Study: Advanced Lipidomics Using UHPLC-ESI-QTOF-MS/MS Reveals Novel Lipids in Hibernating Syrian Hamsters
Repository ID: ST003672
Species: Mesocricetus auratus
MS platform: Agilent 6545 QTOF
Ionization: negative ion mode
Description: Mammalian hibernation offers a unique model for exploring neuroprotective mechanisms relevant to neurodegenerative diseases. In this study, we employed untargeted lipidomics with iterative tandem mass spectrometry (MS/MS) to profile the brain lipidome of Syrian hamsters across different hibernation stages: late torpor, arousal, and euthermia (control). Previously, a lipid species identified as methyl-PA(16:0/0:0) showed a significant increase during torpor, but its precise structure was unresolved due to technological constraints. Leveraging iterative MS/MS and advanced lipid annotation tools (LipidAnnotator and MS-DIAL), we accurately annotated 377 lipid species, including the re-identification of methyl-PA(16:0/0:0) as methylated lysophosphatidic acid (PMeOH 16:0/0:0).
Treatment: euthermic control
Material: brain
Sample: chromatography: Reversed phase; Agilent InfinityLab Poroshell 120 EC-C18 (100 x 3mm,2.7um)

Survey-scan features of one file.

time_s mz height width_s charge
742 890.689 3.1e3 3 -
742 1497.977 2.7e3 4 1
742 1519.960 1.5e3 3 1
742 914.728 1.5e3 3 -
742 240.968 1.5e3 82 -
742 845.672 1.5e3 3 -
742 650.302 1.0e3 3 -
742 840.607 9.9e2 2 -
742 293.176 5.6e3 366 -
742 892.639 4.2e3 4 1
742 948.627 4.0e3 4 1
742 1038.788 3.4e3 3 1
742 758.606 2.7e3 3 -
742 974.641 2.2e3 4 1
742 1421.946 1.5e3 4 1
742 978.788 1.4e3 3 1
742 917.704 1.2e3 3 -
742 1443.928 1.1e3 2 1
742 814.633 1.1e3 3 -
742 1112.631 1.1e3 5 1
742 1056.643 9.2e2 3 -
743 1016.803 6.2e3 4 1
743 1040.801 4.0e3 4 1
743 621.581 1.7e3 10 1
743 1030.628 1.6e3 4 1
743 1004.803 1.1e3 2 -
743 1042.817 3.2e3 4 1
743 875.719 2.7e3 5 1
743 134.893 9.3e2 8 -
744 641.527 3.9e3 4 1
744 1447.963 3.1e3 3 1
744 1469.944 2.0e3 4 1
744 309.279 3.3e3 5 1
744 626.584 1.3e3 3 -
745 1473.976 2.5e3 10 1
745 1495.959 1.8e3 7 1
745 799.676 9.8e2 3 -
745 772.656 9.1e2 8 -
746 988.772 2.9e3 3 1
746 659.537 2.6e3 4 1
746 796.702 1.0e3 9 -
746 685.553 7.3e3 4 1
746 1014.788 4.2e3 4 1
746 217.002 3.0e3 116 -
746 1523.989 1.1e3 6 1
746 898.733 9.3e2 2 -
747 1138.801 1.7e3 2 1
747 1423.962 1.3e3 2 1
747 723.668 1.2e3 2 -
747 325.149 1.1e3 29 -
747 698.628 9.9e2 5 -
747 696.649 7.2e3 4 1
747 718.590 6.4e3 115 -
747 699.626 1.5e3 4 -
747 866.588 1.4e3 19 -
747 766.692 1.4e3 4 1
747 232.169 1.1e3 56 -
747 916.701 1.0e3 5 -
748 692.655 5.6e3 3 1
748 938.757 2.8e3 3 1
748 1074.805 1.4e3 3 1
748 852.659 1.1e3 3 -
748 761.628 1.0e3 4 -
748 892.604 9.5e2 15 -
748 734.666 7.1e3 3 1
748 1018.820 5.7e3 4 1
748 964.773 4.7e3 3 1
748 447.269 1.8e3 351 -
748 1080.820 1.4e3 4 1
748 851.656 1.2e3 3 -
748 810.583 1.0e3 16 -
749 856.723 2.2e3 3 1
749 1072.790 1.5e3 3 1
749 684.605 6.5e3 3 1
749 740.676 5.5e3 4 1
749 762.623 4.4e3 3 1
749 885.703 3.9e3 3 1
749 746.641 2.4e3 5 1
749 773.661 1.9e3 6 1
749 648.629 1.8e3 3 1
749 743.649 1.7e3 5 -
749 824.658 1.6e3 5 1
749 861.659 1.5e3 3 -
749 770.684 1.2e3 8 -
749 716.630 1.2e3 4 -
749 888.680 1.2e3 2 -
749 680.652 9.7e2 3 -
749 613.361 9.2e2 34 -
749 795.657 9.0e2 7 -
750 1499.993 2.6e3 4 1
750 798.637 2.4e3 4 1
750 1521.975 1.6e3 5 1
750 862.662 1.6e3 3 1
750 889.698 1.2e3 53 -
750 859.686 3.3e3 3 1
750 835.642 1.5e3 3 1
750 828.648 1.4e3 4 1
751 877.670 1.1e3 4 1
751 1032.799 6.6e3 3 1
751 482.298 2.1e3 28 -
751 910.652 1.1e3 7 1
751 1114.802 1.0e3 2 1
751 870.580 9.1e2 14 -
752 743.619 3.0e3 5 1
752 713.631 1.4e3 5 1
752 679.586 1.5e3 6 1
752 982.784 5.0e3 3 1
752 1449.977 3.4e3 4 1
752 1471.960 2.4e3 4 1
752 705.602 2.3e3 5 1
752 719.590 2.3e3 44 -
752 635.597 1.0e3 13 1
752 1423.958 9.3e2 5 1
752 1064.787 9.3e2 2 -
753 1008.800 2.7e3 4 1
753 1497.976 2.4e3 3 1
753 1036.828 1.4e3 3 1
753 1475.993 3.7e3 4 1
753 1040.803 2.7e3 3 1
754 583.544 1.5e3 3 -
754 1399.963 2.3e3 4 1
754 749.630 1.6e3 4 1
754 607.565 1.3e3 17 -
754 1421.944 1.2e3 4 1
755 723.613 4.0e3 4 1
755 1044.833 1.4e3 5 1
755 1425.978 3.0e3 4 1
755 1024.041 2.4e3 352 -
755 1447.961 2.0e3 4 1
755 199.097 9.4e2 21 -
756 930.715 2.2e3 7 1
756 1042.817 2.0e3 5 1
756 783.683 1.0e3 5 -
756 780.707 2.5e3 5 1
756 1451.992 2.4e3 4 1
756 521.273 1.5e3 64 -
756 1006.824 1.1e3 7 -
756 764.638 1.0e3 3 1
756 686.620 1.0e3 3 1
757 807.670 2.2e3 10 -
757 713.641 1.9e3 3 1
757 755.652 1.0e3 7 -
757 101.001 1.0e3 18 -
757 470.277 2.8e3 103 -
757 456.280 1.3e3 60 -
757 760.657 1.3e3 4 1
757 809.580 1.2e3 72 -
757 692.655 9.9e2 6 -
757 1012.719 9.8e2 7 1
757 838.672 9.3e2 4 -
757 728.630 9.1e2 5 -
757 784.697 9.1e2 5 -
758 757.666 3.2e3 4 1
758 680.654 2.6e3 3 1
758 808.670 2.1e3 6 1
758 730.645 2.0e3 4 1
758 752.569 1.6e3 87 -
758 1502.008 1.2e3 5 1
758 787.676 9.7e2 4 -
758 722.665 2.9e3 4 1
758 812.653 1.7e3 4 1
758 725.640 1.1e3 2 -
759 829.583 4.1e3 55 -
759 1016.803 2.4e3 3 -
760 443.258 1.2e3 58 -
760 1020.834 7.5e3 4 1
760 1060.830 1.0e3 3 1
760 451.328 9.1e2 56 -
761 994.819 7.8e3 3 1
761 669.558 4.0e3 5 1
761 1018.819 3.9e3 4 1
761 695.575 2.8e3 5 1
761 551.023 2.8e3 38 -
761 983.018 2.7e3 4 -
761 1046.850 1.8e3 4 1
761 649.612 1.0e3 21 -
761 1048.792 9.0e2 3 1
761 992.804 6.2e3 4 1
761 966.789 6.2e3 3 1
761 337.310 1.1e3 5 -
761 1074.807 1.0e3 4 1
762 309.279 9.1e2 7 -
763 1478.007 2.4e3 6 1
763 745.633 2.0e3 5 -
763 1499.990 1.6e3 4 1
763 821.686 1.5e3 16 -
763 763.645 4.5e3 4 1
763 483.308 9.6e2 28 -
764 711.614 3.7e3 4 1
764 713.586 1.9e3 5 1
765 794.722 1.1e3 5 1
765 872.636 1.0e3 42 -
765 863.691 1.2e3 3 -
765 1401.979 9.9e2 4 1
765 101.001 9.0e2 6 -
766 1427.993 5.7e3 4 1
766 724.681 4.0e3 5 1
766 1449.976 3.7e3 4 1
766 720.686 1.8e3 3 1
766 798.717 9.9e2 7 -
